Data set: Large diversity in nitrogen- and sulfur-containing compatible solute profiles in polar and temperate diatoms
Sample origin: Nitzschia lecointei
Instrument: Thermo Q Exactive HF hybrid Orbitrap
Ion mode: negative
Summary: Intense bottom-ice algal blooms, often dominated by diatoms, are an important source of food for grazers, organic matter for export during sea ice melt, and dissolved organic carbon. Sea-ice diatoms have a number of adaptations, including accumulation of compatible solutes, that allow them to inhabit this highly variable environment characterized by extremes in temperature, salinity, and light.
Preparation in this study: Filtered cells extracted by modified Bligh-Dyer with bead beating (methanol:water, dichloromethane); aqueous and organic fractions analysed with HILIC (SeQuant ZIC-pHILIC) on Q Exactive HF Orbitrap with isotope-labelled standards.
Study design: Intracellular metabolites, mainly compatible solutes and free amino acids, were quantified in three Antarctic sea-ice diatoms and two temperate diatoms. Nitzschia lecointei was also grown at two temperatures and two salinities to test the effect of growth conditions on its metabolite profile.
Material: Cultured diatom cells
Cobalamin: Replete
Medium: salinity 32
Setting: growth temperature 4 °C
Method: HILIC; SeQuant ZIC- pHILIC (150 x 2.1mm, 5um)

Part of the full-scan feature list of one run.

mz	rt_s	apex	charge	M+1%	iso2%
206.163	608	1.3e5	-	-	-
72.992	608	1.3e5	-	-	-
255.233	609	4.0e5	-	-	-
227.474	609	1.8e5	-	-	-
283.264	611	3.7e5	1	18	-
98.024	611	3.3e5	-	-	-
60.957	611	3.2e5	-	-	-
61.017	612	4.0e5	-	-	-
110.993	612	2.3e5	-	-	-
274.124	612	1.4e5	-	-	-
144.981	613	2.1e5	-	-	-
105.045	614	6.9e5	-	-	-
159.067	614	6.8e5	-	-	-
131.035	614	6.7e5	-	-	-
68.013	614	6.6e5	-	-	-
163.062	614	6.5e5	-	-	-
130.040	614	6.5e5	1	17	-
134.035	614	6.3e5	-	-	-
82.040	614	6.2e5	-	-	-
82.029	614	6.1e5	-	-	-
60.869	614	6.1e5	-	-	-
171.067	614	5.7e5	-	-	-
148.051	614	5.5e5	-	-	-
157.051	614	5.5e5	-	-	-
122.035	614	5.4e5	-	-	-
150.066	614	5.4e5	-	-	-
147.067	614	5.0e5	-	-	-
81.045	614	4.9e5	-	-	-
123.055	614	4.8e5	-	-	-
186.078	614	4.8e5	-	-	-
118.040	614	4.7e5	-	-	-
133.051	614	4.3e5	-	-	-
95.024	614	4.3e5	-	-	-
107.024	614	4.2e5	-	-	-
66.009	614	4.1e5	-	-	-
124.051	614	4.1e5	-	-	-
90.009	614	3.9e5	-	-	-
175.061	614	3.8e5	-	-	-
110.035	614	3.8e5	-	-	-
65.997	614	3.8e5	-	-	-
111.055	614	3.7e5	-	-	-
177.078	614	3.4e5	-	-	-
108.019	614	3.3e5	-	-	-
162.066	614	3.1e5	-	-	-
144.056	614	3.0e5	-	-	-
138.066	614	3.0e5	-	-	-
198.078	614	2.9e5	-	-	-
172.062	614	2.6e5	-	-	-
99.019	614	2.5e5	-	-	-
189.077	614	2.4e5	-	-	-
121.040	614	2.4e5	-	-	-
125.035	614	2.3e5	-	-	-
149.046	614	2.3e5	-	-	-
96.056	614	2.1e5	-	-	-
173.046	614	1.8e5	-	-	-
597.154	614	1.7e5	-	-	-
187.062	614	1.7e5	-	-	-
114.019	614	1.4e5	-	-	-
79.956	614	1.1e5	-	-	-
463.114	615	1.8e5	-	-	-
222.098	615	1.1e5	-	-	-
232.094	615	9.1e4	-	-	-
195.033	615	2.7e5	-	-	-
154.017	616	4.1e5	-	-	-
80.916	616	2.0e5	-	-	-
126.002	616	1.2e5	-	-	-
237.025	617	3.1e5	-	-	-
125.899	617	9.0e4	-	-	-
129.003	618	3.4e5	-	-	-
183.014	618	3.3e5	-	-	-
214.080	618	2.6e5	-	-	-
169.098	618	1.6e5	-	-	-
283.637	618	8.2e4	-	-	-
282.102	618	7.9e4	-	-	-
101.023	619	2.7e5	-	-	-
135.944	619	1.2e5	-	-	-
163.024	619	1.2e5	-	-	-
141.000	620	1.6e5	-	-	-
117.018	622	1.8e5	-	-	-
193.014	622	1.6e5	-	-	-
149.023	622	1.1e5	-	-	-
60.869	622	5.8e5	-	-	-
163.062	622	4.3e5	-	-	-
173.082	622	1.3e5	-	-	-
326.118	622	7.5e4	-	-	-
204.051	624	1.1e5	-	-	-
61.003	625	4.9e5	-	-	-
302.147	625	2.8e5	-	-	-
84.008	625	1.5e5	-	-	-
91.021	625	1.3e5	-	-	-
72.008	625	1.1e5	-	-	-
146.024	625	9.6e4	-	-	-
165.019	626	6.7e5	-	-	-
337.906	626	3.6e5	-	-	-
74.024	626	2.5e5	-	-	-
339.904	626	1.7e5	-	-	-
102.055	626	1.6e5	-	-	-
308.170	626	1.4e5	-	-	-
63.999	627	1.5e5	-	-	-
275.063	630	2.4e5	-	-	-
73.028	630	1.5e5	-	-	-
148.952	630	7.4e4	-	-	-
316.089	630	4.7e5	-	-	-
507.194	630	4.2e5	-	-	-
275.075	630	2.8e5	-	-	-
146.071	631	1.5e5	-	-	-
60.869	632	6.2e5	-	-	-
291.067	632	3.5e5	-	-	-
65.013	633	5.1e5	-	-	-
202.083	633	3.6e5	-	-	-
107.024	633	2.0e5	-	-	-
138.066	633	1.9e5	-	-	-
65.997	633	1.9e5	-	-	-
61.009	633	1.3e5	-	-	-
179.056	633	9.9e4	-	-	-
145.051	635	6.0e5	-	-	-
61.027	635	3.1e5	-	-	-
198.078	635	1.5e5	-	-	-
177.078	635	1.5e5	-	-	-
96.008	635	1.4e5	-	-	-
96.056	635	1.3e5	-	-	-
165.078	635	1.2e5	-	-	-
429.162	636	1.6e5	-	-	-
199.028	636	7.6e4	-	-	-
197.030	637	4.2e5	-	-	-
410.204	637	2.2e5	-	-	-
84.008	637	1.5e5	-	-	-
190.073	637	9.1e4	-	-	-
201.078	637	7.4e4	-	-	-
373.100	638	2.0e5	-	-	-
131.070	638	1.5e5	-	-	-
87.044	638	1.1e5	-	-	-
124.051	638	2.1e5	-	-	-
191.038	638	1.5e5	-	-	-
161.056	638	1.4e5	-	-	-
75.993	638	1.2e5	-	-	-
116.933	638	1.2e5	-	-	-
137.035	638	1.1e5	-	-	-
197.043	639	4.4e5	-	-	-
155.001	639	1.3e5	-	-	-
206.163	639	9.0e4	-	-	-
96.976	640	6.2e5	-	-	-
373.112	640	1.8e5	-	-	-
187.061	640	1.8e5	-	-	-
108.019	640	1.2e5	-	-	-
156.943	641	1.6e5	-	-	-
89.023	641	1.6e5	-	-	-
163.024	641	1.5e5	-	-	-
316.163	642	4.8e5	-	-	-
227.470	642	1.9e5	-	-	-
88.003	642	1.2e5	-	-	-
96.984	643	2.0e5	-	-	-
78.966	643	1.6e5	-	-	-
164.035	643	1.4e5	-	-	-
85.028	644	1.7e5	-	-	-
237.023	644	1.1e5	-	-	-
61.002	645	6.3e5	-	-	-
174.954	645	3.2e5	-	-	-
171.011	645	2.2e5	-	-	-
173.957	646	4.6e5	-	-	-
96.976	646	5.7e5	-	-	-
208.934	647	3.2e5	-	-	-
115.039	647	1.3e5	-	-	-
194.939	647	1.2e5	-	-	-
93.045	647	1.1e5	-	-	-
68.013	648	5.8e5	-	-	-
116.927	648	5.8e5	-	-	-
122.035	648	3.4e5	-	-	-
138.066	648	2.5e5	-	-	-
124.050	648	2.5e5	-	-	-
110.035	648	2.0e5	-	-	-
88.003	648	1.3e5	-	-	-
115.003	648	1.1e5	-	-	-
145.051	649	6.6e5	-	-	-
121.051	649	4.8e5	-	-	-
118.040	649	4.6e5	-	-	-
207.051	649	4.6e5	-	-	-
131.035	649	4.3e5	-	-	-
136.051	649	4.0e5	-	-	-
149.046	649	1.8e5	-	-	-
227.472	649	1.6e5	-	-	-
63.999	649	1.3e5	-	-	-
96.008	649	1.3e5	-	-	-
177.041	649	1.2e5	-	-	-
194.905	650	3.5e5	-	-	-
232.925	650	3.1e5	-	-	-
134.960	650	2.1e5	-	-	-
87.019	650	1.2e5	-	-	-
117.928	650	1.0e5	-	-	-
304.145	651	5.8e5	-	-	-
155.946	651	2.7e5	-	-	-
179.055	651	1.1e5	-	-	-
212.937	651	8.2e4	-	-	-
215.033	652	2.0e5	-	-	-
78.918	652	1.2e5	-	-	-
267.073	654	5.0e5	-	-	-
61.027	654	3.0e5	-	-	-
235.954	654	1.8e5	-	-	-
77.968	654	1.5e5	-	-	-
114.055	654	1.0e5	-	-	-
